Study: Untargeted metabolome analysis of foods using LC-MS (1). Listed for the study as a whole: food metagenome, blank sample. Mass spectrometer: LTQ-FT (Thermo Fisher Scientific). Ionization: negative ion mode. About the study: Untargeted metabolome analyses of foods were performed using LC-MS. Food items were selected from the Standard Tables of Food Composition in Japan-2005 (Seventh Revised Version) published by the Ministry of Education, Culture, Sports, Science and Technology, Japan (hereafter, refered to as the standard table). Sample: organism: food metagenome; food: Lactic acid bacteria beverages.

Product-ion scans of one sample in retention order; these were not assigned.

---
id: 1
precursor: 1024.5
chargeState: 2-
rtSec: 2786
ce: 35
mz_array: [1010.1,1009.5,1006.8,1002.7,1000.9,993.7,987.8,966.1,930.4,863.6]
intensity_array: [42,59,5,81,5,70,100,7,7,12]

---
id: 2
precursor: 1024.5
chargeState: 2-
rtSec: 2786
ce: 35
mz_array: [1009.5,1002.5,1000.6,993.5,987.5,980.6,971.5,965.5,863.5,841.9]
intensity_array: [100,85,9,71,87,6,8,11,16,4]

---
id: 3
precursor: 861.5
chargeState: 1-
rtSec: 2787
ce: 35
mz_array: [844.6,843.5,827.5,747.6,731.2,634.5,356.4]
intensity_array: [100,15,71,22,5,7,9]

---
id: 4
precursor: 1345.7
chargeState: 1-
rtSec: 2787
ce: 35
mz_array: [1327.6,1028.8,1010.6,930.6]
intensity_array: [100,6,35,15]

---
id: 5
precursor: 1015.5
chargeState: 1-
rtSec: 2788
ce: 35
mz_array: [999.5,998.6,987.6,986.6,717.5,716.5,715.6,699.5,639.5,638.5]
intensity_array: [15,13,100,94,10,20,11,6,10,7]

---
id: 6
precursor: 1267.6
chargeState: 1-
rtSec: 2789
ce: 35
mz_array: [1249.5,1022.6]
intensity_array: [100,8]

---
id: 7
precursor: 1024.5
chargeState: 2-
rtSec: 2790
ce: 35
mz_array: [1987.4,1009.8,1006.6,1002.6,993.7,987.7,863.8,841.7]
intensity_array: [100,80,9,66,53,84,8,5]

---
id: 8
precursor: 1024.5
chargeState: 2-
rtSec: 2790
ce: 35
mz_array: [1969.7,1009.5,1002.6,993.5,987.4,863.5]
intensity_array: [100,51,42,33,53,9]

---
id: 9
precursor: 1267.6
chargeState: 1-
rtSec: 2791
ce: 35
mz_array: [1250.6,1249.5,1119.4,1022.5]
intensity_array: [49,100,4,6]

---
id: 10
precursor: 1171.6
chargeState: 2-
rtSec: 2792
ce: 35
mz_array: [1993.6,1980.1,1967.5,1220.9,1157.3,1153.3,1140.9,1126.8,1118.4,964.7]
intensity_array: [100,24,5,5,8,4,11,5,5,6]

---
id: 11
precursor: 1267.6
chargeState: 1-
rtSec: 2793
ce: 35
mz_array: [1249.5,1022.4]
intensity_array: [100,7]

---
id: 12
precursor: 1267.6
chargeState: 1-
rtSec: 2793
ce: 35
mz_array: [1250.6,1249.5,1022.5]
intensity_array: [39,100,6]

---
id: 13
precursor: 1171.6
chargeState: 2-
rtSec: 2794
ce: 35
mz_array: [1899.9,1156.9,1154.7,1153.6,1148.6,1141.6,1109.2,1042.7,1038.1,970.4]
intensity_array: [76,50,88,86,50,42,28,77,27,100]

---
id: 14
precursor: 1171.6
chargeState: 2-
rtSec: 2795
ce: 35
mz_array: [1980.4,1688.6,1157.3,1156.7,1141.8,1140.9,1111.8,1056.7,1017.3,613.9]
intensity_array: [59,31,51,37,50,30,100,68,28,45]

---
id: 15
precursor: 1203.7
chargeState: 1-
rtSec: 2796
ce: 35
mz_array: [1185.6,1143.8,1125.6,1113.6,1041.8,877.7]
intensity_array: [8,4,4,76,100,5]

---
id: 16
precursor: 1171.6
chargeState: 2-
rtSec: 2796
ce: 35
mz_array: [1992.8,1989.1,1983.8,1976.7,1963.5,1922.0,1915.4,1150.0,1082.5,1069.9]
intensity_array: [25,48,21,29,47,39,25,51,100,42]

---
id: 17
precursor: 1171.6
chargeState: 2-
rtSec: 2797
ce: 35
mz_array: [1319.5,1154.2,1153.6,1152.4,1147.8,1146.5,1144.3,1113.3,1107.0,961.8]
intensity_array: [24,24,100,51,27,24,42,48,40,26]

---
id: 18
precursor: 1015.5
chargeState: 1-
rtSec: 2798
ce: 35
mz_array: [997.5,985.6,715.4,638.5,608.5]
intensity_array: [14,100,17,7,5]

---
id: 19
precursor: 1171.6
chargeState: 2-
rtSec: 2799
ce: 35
mz_array: [1153.6,1141.4,1138.2,1135.8,1127.8,1108.8,1095.8,1007.3,1006.3,975.8]
intensity_array: [47,68,26,32,39,53,40,23,100,42]

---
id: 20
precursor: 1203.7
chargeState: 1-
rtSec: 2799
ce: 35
mz_array: [1185.7,1143.5,1125.7,1113.6,1083.7,1041.6,877.5]
intensity_array: [11,6,5,82,11,100,4]

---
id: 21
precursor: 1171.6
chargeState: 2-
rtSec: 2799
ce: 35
mz_array: [1863.1,1318.8,1156.9,1153.3,1024.6,1007.6,1006.7,1006.1,877.9,709.6]
intensity_array: [24,27,53,100,23,27,39,34,22,27]

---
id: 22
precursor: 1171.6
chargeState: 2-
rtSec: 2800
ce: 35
mz_array: [1990.5,1989.8,1611.9,1112.3,1073.4,1063.6,1007.5,943.4,826.5,498.4]
intensity_array: [36,61,56,46,100,40,49,40,78,37]

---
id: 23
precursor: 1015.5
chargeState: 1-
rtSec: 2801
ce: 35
mz_array: [997.5,985.5,716.5,715.5,698.5,638.5,608.5]
intensity_array: [17,100,5,18,5,9,6]

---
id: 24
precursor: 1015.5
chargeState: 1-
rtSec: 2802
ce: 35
mz_array: [998.6,997.5,986.6,985.5,716.4,715.4,698.4,639.5,638.5,608.5]
intensity_array: [19,16,100,95,21,25,4,5,14,9]

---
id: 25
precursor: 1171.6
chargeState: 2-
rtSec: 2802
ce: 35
mz_array: [1998.0,1974.6,1866.0,1318.2,1149.9,1137.3,1107.2,1009.3,1006.5,1005.7]
intensity_array: [37,78,35,100,30,29,35,36,46,49]

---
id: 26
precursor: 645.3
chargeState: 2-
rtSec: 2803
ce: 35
mz_array: [637.1,636.4,627.5,623.7,588.1,579.0,570.1,553.0,544.0,495.6]
intensity_array: [9,40,12,16,100,13,9,29,9,15]

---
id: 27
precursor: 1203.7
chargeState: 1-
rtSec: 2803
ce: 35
mz_array: [1185.3,1143.7,1113.7,1083.7,1041.8,877.6]
intensity_array: [5,4,79,8,100,4]

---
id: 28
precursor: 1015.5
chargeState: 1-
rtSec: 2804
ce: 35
mz_array: [997.6,985.6,716.4,715.4,638.4,608.4]
intensity_array: [16,100,4,23,7,6]

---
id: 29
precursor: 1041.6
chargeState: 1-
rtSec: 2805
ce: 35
mz_array: [1023.6,895.5,799.7,791.5,686.5,678.6,668.5,572.5,528.5,468.4]
intensity_array: [20,8,5,4,100,23,19,11,6,6]

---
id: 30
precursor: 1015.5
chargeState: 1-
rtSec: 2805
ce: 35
mz_array: [998.5,997.5,986.6,985.5,716.5,715.5,638.4]
intensity_array: [17,8,100,42,11,13,7]

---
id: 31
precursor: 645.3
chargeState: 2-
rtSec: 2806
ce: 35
mz_array: [637.0,636.4,627.6,623.6,614.6,588.1,579.1,570.1,553.5,552.9]
intensity_array: [11,44,15,17,9,100,7,7,10,21]

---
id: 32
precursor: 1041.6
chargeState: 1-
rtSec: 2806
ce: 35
mz_array: [1024.7,1023.5,895.3,687.5,686.5,679.6,678.5,668.5,572.4,468.4]
intensity_array: [8,18,7,43,100,8,20,21,11,6]

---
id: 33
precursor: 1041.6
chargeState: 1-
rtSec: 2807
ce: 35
mz_array: [1023.7,895.5,791.7,686.5,678.6,668.6,572.4,528.5,468.4]
intensity_array: [20,6,4,100,19,17,10,5,5]

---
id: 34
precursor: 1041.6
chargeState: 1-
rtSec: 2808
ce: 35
mz_array: [1024.6,1023.6,687.5,686.5,679.6,678.5,669.6,668.5,572.4,468.4]
intensity_array: [11,18,37,100,7,21,6,14,12,7]

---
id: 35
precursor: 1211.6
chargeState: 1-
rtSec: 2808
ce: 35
mz_array: [1193.6,1096.5,1078.5,990.5,982.6,836.6,721.5,607.4,477.4]
intensity_array: [44,100,10,16,9,8,22,6,6]

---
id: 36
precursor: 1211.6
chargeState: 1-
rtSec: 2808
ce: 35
mz_array: [1194.6,1193.6,1097.6,1096.6,1078.5,990.6,982.5,836.5,721.4,607.4]
intensity_array: [26,52,55,100,10,19,12,12,22,8]

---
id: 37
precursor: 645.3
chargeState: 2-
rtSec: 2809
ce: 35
mz_array: [637.1,636.4,627.5,623.4,614.7,588.1,579.1,566.2,553.1,495.7]
intensity_array: [12,41,11,9,15,100,10,10,33,13]

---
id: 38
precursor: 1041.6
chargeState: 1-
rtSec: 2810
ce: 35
mz_array: [1023.6,895.4,799.5,791.6,686.5,678.5,668.5,572.5,528.5,468.4]
intensity_array: [15,6,5,5,100,19,15,12,4,5]

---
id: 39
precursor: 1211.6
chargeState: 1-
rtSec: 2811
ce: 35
mz_array: [1193.5,1096.5,1078.6,990.5,982.5,836.6,721.5,607.4,477.4]
intensity_array: [46,100,11,18,12,8,23,8,5]

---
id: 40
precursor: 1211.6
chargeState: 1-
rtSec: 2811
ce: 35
mz_array: [1194.6,1193.5,1097.6,1096.6,1078.6,991.6,990.5,982.5,836.5,721.5]
intensity_array: [26,50,55,100,10,10,17,10,12,22]

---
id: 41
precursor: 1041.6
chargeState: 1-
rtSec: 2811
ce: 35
mz_array: [1024.6,1023.6,687.6,686.5,679.6,678.5,669.6,668.5,573.5,572.3]
intensity_array: [11,14,60,100,11,17,9,13,6,11]

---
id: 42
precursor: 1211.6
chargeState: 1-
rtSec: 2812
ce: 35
mz_array: [1195.7,1194.5,1098.6,1097.6,1096.7,1079.5,991.6,983.6,722.4,721.4]
intensity_array: [16,50,28,100,9,11,15,11,16,10]

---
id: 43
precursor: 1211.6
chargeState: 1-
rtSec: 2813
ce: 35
mz_array: [1193.5,1096.5,1078.6,990.6,982.6,869.5,836.5,721.5,607.4,477.3]
intensity_array: [48,100,7,16,12,5,9,24,6,5]

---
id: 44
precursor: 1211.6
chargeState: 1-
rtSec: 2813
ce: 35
mz_array: [1194.7,1193.5,1097.6,1096.6,1078.6,990.5,982.5,836.5,722.5,721.5]
intensity_array: [26,42,50,100,10,18,10,13,8,24]

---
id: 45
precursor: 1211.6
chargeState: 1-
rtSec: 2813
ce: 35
mz_array: [1195.5,1194.6,1098.6,1097.7,1097.0,1079.6,991.6,983.6,722.5,721.4]
intensity_array: [16,63,29,100,32,10,15,11,19,13]

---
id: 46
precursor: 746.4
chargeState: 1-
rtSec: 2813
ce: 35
mz_array: [702.4]
intensity_array: [100]

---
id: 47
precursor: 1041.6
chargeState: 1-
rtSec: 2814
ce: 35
mz_array: [1025.6,1024.6,688.6,687.5,686.5,679.5,678.5,669.6,668.5,572.5]
intensity_array: [15,17,30,100,40,16,6,14,6,6]

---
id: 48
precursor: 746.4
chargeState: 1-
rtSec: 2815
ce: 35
mz_array: [702.4]
intensity_array: [100]

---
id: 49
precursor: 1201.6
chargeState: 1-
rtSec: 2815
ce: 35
mz_array: [1184.6,1183.6,1166.6,1028.7,1010.6,930.5]
intensity_array: [6,100,5,6,39,12]

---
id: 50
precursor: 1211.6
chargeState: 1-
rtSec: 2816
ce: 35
mz_array: [1195.6,1194.6,1098.7,1097.5,1079.6,991.6,983.6,837.6,722.5,721.4]
intensity_array: [14,49,25,100,8,13,10,6,15,8]

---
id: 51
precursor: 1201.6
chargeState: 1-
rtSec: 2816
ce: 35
mz_array: [1184.6,1183.6,1166.6,1028.6,1011.5,1010.6,931.6,930.6]
intensity_array: [48,100,4,6,13,33,4,12]

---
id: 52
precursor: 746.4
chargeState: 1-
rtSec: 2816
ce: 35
mz_array: [703.4,702.4]
intensity_array: [100,79]

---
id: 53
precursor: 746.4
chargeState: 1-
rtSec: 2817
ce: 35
mz_array: [702.4]
intensity_array: [100]

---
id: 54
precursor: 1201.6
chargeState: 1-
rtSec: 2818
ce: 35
mz_array: [1184.7,1183.6,1166.5,1028.6,1010.5,930.7,799.6]
intensity_array: [6,100,5,5,37,10,4]

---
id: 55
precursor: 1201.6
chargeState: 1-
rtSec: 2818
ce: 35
mz_array: [1184.6,1183.6,1166.6,1028.5,1011.6,1010.6,931.7,930.6,799.6]
intensity_array: [59,100,4,6,20,37,5,13,5]

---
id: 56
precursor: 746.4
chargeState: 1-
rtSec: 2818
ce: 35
mz_array: [703.4,702.4]
intensity_array: [100,74]

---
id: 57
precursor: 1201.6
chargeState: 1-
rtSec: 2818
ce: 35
mz_array: [1185.7,1184.6,1167.7,1029.6,1012.6,1011.6,1010.8,931.6]
intensity_array: [31,100,5,5,9,26,6,10]

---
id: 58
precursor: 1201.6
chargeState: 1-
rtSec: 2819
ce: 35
mz_array: [1184.8,1183.6,1028.5,1010.6,930.6]
intensity_array: [5,100,5,37,11]

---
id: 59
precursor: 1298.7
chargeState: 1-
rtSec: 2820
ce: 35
mz_array: [1280.5,1268.8,1183.6,1165.6,1153.6,1069.6,1047.5,1039.6,836.5,721.5]
intensity_array: [100,10,67,57,95,8,17,9,12,15]

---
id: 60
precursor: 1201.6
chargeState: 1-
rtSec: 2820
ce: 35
mz_array: [1184.6,1183.6,1166.5,1028.5,1011.7,1010.6,931.6,930.6,799.6]
intensity_array: [52,100,5,6,17,34,5,13,4]

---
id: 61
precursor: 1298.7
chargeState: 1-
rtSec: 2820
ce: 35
mz_array: [1281.7,1280.6,1184.6,1183.6,1166.6,1165.7,1154.6,1153.6,1047.5,721.5]
intensity_array: [53,100,30,54,28,46,45,85,12,11]

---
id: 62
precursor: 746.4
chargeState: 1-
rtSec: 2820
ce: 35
mz_array: [703.4,702.5]
intensity_array: [100,96]

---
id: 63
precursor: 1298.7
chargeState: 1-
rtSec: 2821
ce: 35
mz_array: [1280.6,1268.6,1183.6,1165.6,1153.7,1135.7,1047.6,1039.5,836.5,721.5]
intensity_array: [89,12,58,54,100,6,12,7,9,14]

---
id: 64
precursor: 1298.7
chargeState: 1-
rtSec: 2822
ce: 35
mz_array: [1281.7,1280.5,1184.7,1183.7,1166.6,1165.7,1154.6,1153.6,836.5,721.5]
intensity_array: [67,100,39,68,39,53,60,86,16,17]

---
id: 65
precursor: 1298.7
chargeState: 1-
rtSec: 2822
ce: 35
mz_array: [1282.7,1281.6,1185.6,1184.6,1184.0,1167.7,1166.6,1155.7,1154.7,1154.1]
intensity_array: [31,100,18,52,12,17,44,24,63,28]

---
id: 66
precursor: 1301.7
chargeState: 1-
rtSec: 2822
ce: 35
mz_array: [1283.6,1282.6,1186.7,1185.6,1184.8,1167.7,1167.1,1156.6,1155.7,1154.8]
intensity_array: [23,100,14,56,12,40,18,17,73,17]

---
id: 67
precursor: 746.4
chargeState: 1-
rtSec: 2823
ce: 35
mz_array: [704.4,703.4]
intensity_array: [46,100]

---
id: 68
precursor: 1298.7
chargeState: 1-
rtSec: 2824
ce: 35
mz_array: [1280.6,1268.6,1183.7,1165.7,1153.7,1135.6,1047.6,1039.5,836.5,721.4]
intensity_array: [100,11,67,63,95,8,19,8,9,14]

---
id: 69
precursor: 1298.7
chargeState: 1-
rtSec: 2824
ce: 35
mz_array: [1281.6,1280.5,1184.7,1183.6,1166.6,1165.6,1154.6,1153.6,1047.6,721.5]
intensity_array: [58,100,30,62,28,49,53,79,12,11]

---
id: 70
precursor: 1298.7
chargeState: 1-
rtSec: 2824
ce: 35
mz_array: [1282.6,1281.6,1185.6,1184.6,1167.7,1166.7,1155.7,1154.6,1153.9,837.5]
intensity_array: [33,100,17,65,16,45,23,70,14,8]

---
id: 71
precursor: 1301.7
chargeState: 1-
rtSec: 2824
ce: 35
mz_array: [1283.6,1282.6,1270.6,1186.7,1185.6,1168.6,1167.7,1156.6,1155.7,1154.8]
intensity_array: [23,100,12,12,49,11,39,15,71,17]

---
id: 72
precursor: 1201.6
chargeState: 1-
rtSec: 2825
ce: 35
mz_array: [1185.6,1184.6,1167.6,1029.6,1012.5,1011.6,1010.7,931.6]
intensity_array: [38,100,4,5,9,27,5,10]

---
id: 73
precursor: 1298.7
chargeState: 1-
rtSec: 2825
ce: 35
mz_array: [1282.7,1281.6,1269.6,1185.6,1184.6,1167.7,1166.6,1155.6,1154.7,1154.1]
intensity_array: [29,100,11,16,64,16,46,28,66,26]

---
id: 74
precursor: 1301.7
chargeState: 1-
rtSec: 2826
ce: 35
mz_array: [1283.6,1282.6,1186.6,1185.6,1184.8,1168.6,1167.7,1156.7,1155.7,1154.8]
intensity_array: [27,100,15,54,10,14,49,23,67,18]

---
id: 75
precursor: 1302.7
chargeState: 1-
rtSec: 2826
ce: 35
mz_array: [1284.6,1283.6,1271.7,1186.6,1185.8,1168.7,1167.8,1157.6,1156.7,1155.8]
intensity_array: [19,100,9,48,11,41,10,12,65,21]

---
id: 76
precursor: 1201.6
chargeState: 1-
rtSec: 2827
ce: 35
mz_array: [1185.6,1184.6,1012.7,1011.6,1010.7,931.6]
intensity_array: [34,100,8,25,6,9]

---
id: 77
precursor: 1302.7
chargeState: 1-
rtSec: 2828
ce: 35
mz_array: [1284.7,1283.6,1187.6,1186.6,1185.9,1168.7,1167.8,1157.7,1156.7,1155.9]
intensity_array: [19,100,12,52,12,42,14,12,68,23]

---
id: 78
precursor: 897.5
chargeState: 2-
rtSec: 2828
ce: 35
mz_array: [875.7]
intensity_array: [100]

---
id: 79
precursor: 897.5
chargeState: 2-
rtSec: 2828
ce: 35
mz_array: [875.5]
intensity_array: [100]

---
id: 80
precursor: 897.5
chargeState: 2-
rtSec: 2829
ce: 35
mz_array: [876.1,875.5]
intensity_array: [100,43]

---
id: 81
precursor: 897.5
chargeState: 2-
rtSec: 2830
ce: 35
mz_array: [875.5]
intensity_array: [100]

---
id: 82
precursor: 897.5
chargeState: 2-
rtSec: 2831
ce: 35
mz_array: [875.7]
intensity_array: [100]

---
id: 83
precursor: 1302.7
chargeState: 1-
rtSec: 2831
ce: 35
mz_array: [1284.7,1283.6,1187.7,1186.7,1186.0,1169.7,1168.7,1157.7,1156.7,1155.6]
intensity_array: [22,100,12,37,21,9,35,18,63,18]

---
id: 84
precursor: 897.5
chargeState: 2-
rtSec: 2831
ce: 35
mz_array: [876.2,875.5]
intensity_array: [100,69]

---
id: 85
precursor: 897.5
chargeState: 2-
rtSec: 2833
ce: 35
mz_array: [875.5]
intensity_array: [100]

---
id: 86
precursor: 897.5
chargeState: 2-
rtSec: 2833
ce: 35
mz_array: [875.8]
intensity_array: [100]

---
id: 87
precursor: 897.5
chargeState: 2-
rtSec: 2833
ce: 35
mz_array: [876.3,875.6]
intensity_array: [100,68]

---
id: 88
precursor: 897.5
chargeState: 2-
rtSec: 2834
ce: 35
mz_array: [876.2]
intensity_array: [100]

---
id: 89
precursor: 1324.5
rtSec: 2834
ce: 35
mz_array: [1305.5,1294.7,1293.7,1245.6,1209.6,1095.5,1094.7,1093.8,842.5,646.4]
intensity_array: [35,48,100,28,10,16,17,36,25,11]

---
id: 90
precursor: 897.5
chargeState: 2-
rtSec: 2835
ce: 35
mz_array: [876.2]
intensity_array: [100]

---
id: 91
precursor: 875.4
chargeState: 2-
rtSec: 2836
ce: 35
mz_array: [853.6,843.6,821.6,799.5]
intensity_array: [100,4,5,4]

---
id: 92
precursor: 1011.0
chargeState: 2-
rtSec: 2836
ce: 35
mz_array: [1604.7,1603.8,1602.9,866.6,865.9,857.2,856.6,848.3,839.0,765.6]
intensity_array: [28,32,43,50,66,50,52,100,25,25]

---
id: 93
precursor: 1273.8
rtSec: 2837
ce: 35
mz_array: [1255.4,1248.4,1241.5,1224.1,1207.4,1120.4,1093.6,1036.9,1006.7,605.4]
intensity_array: [62,15,25,100,37,33,28,18,25,42]

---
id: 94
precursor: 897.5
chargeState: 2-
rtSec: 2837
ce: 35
mz_array: [877.2,876.5]
intensity_array: [100,35]

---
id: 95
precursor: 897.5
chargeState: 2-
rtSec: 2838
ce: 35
mz_array: [876.2]
intensity_array: [100]

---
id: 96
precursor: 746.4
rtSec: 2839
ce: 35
mz_array: [702.5]
intensity_array: [100]

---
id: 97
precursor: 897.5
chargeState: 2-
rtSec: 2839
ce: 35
mz_array: [877.2,876.6]
intensity_array: [69,100]

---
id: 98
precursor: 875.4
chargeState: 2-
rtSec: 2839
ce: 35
mz_array: [853.6,821.6,799.6]
intensity_array: [100,4,7]

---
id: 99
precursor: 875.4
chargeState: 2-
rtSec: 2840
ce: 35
mz_array: [854.6,853.8,821.7,799.7]
intensity_array: [8,100,7,6]

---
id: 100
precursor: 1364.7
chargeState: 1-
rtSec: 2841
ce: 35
mz_array: [1347.6,1346.7,1329.6,1322.6,1304.7,1191.7,1173.6,1093.6]
intensity_array: [7,100,5,5,5,7,36,13]

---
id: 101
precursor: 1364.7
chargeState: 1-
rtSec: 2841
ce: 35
mz_array: [1348.7,1347.7,1346.7,1330.6,1329.5,1191.6,1174.6,1173.6,1094.6,1093.6]
intensity_array: [4,75,100,5,6,5,21,32,8,15]

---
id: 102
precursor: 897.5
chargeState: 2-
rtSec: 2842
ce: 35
mz_array: [877.6,876.7]
intensity_array: [8,100]

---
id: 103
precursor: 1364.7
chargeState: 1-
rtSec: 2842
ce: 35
mz_array: [1348.7,1347.7,1330.7,1192.6,1175.7,1174.6,1173.9,1094.6]
intensity_array: [29,100,5,5,6,26,6,8]

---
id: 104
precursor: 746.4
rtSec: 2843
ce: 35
mz_array: [702.4]
intensity_array: [100]

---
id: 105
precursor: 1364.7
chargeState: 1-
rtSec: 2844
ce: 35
mz_array: [1347.6,1346.7,1329.6,1191.6,1173.6,1093.6]
intensity_array: [6,100,6,6,35,12]

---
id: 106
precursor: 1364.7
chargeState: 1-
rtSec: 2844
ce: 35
mz_array: [1347.7,1346.7,1329.5,1191.6,1174.6,1173.6,1093.6]
intensity_array: [25,100,5,6,6,32,11]

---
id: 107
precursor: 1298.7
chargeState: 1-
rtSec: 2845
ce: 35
mz_array: [1280.6,1268.7,1183.6,1165.7,1153.6,1059.6,1047.7,1039.6,836.5,721.5]
intensity_array: [100,14,57,58,96,8,14,9,11,13]

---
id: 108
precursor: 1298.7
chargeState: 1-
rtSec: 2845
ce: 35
mz_array: [1281.7,1280.6,1184.6,1183.6,1166.7,1165.6,1154.6,1153.6,1047.6,721.4]
intensity_array: [48,100,37,63,30,48,43,83,12,13]

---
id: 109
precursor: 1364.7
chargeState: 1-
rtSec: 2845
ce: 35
mz_array: [1348.6,1347.7,1330.7,1192.6,1174.7,1173.8,1094.7]
intensity_array: [16,100,5,5,24,4,8]

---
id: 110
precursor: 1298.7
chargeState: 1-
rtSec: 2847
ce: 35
mz_array: [1280.5,1268.7,1183.6,1165.7,1153.6,1069.5,1047.6,1039.6,836.5,721.5]
intensity_array: [89,13,55,56,100,8,16,9,10,13]

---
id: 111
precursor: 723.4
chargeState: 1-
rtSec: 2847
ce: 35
mz_array: [705.4,694.5,693.4,649.5,636.4,617.5,543.5,523.4,424.3,261.2]
intensity_array: [44,9,100,5,8,7,10,14,6,16]

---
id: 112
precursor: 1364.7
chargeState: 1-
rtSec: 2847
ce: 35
mz_array: [1347.7,1346.6,1329.6,1322.6,1191.8,1173.6,1093.6]
intensity_array: [6,100,6,4,5,38,13]

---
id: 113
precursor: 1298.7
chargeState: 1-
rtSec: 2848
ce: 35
mz_array: [1281.6,1280.6,1268.7,1184.7,1183.6,1166.7,1165.6,1154.7,1153.6,721.5]
intensity_array: [57,100,13,32,68,36,55,50,92,14]

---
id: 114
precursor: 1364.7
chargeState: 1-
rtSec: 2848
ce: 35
mz_array: [1347.6,1346.7,1329.6,1191.6,1174.6,1173.6,1094.7,1093.6,962.7]
intensity_array: [54,100,6,6,16,31,5,12,4]

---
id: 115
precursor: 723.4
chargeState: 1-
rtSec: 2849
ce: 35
mz_array: [705.4,694.5,693.5,649.4,636.4,617.5,543.5,523.4,424.3,261.2]
intensity_array: [45,9,100,6,8,11,9,16,8,16]

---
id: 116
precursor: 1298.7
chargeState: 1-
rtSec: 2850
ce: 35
mz_array: [1280.7,1268.7,1250.7,1183.6,1165.6,1153.6,1059.6,1047.5,836.5,721.5]
intensity_array: [92,10,8,63,61,100,8,11,10,11]

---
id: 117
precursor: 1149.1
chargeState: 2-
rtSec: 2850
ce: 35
mz_array: [1224.7,1223.6,1206.8,1205.6,1193.5,1057.7,1056.5,1038.5,1026.5]
intensity_array: [23,83,5,13,8,27,100,10,9]

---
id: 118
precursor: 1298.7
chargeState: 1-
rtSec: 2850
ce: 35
mz_array: [1281.6,1280.6,1268.8,1184.6,1183.6,1166.6,1165.6,1154.6,1153.6,836.5]
intensity_array: [69,100,14,39,52,38,57,56,80,11]
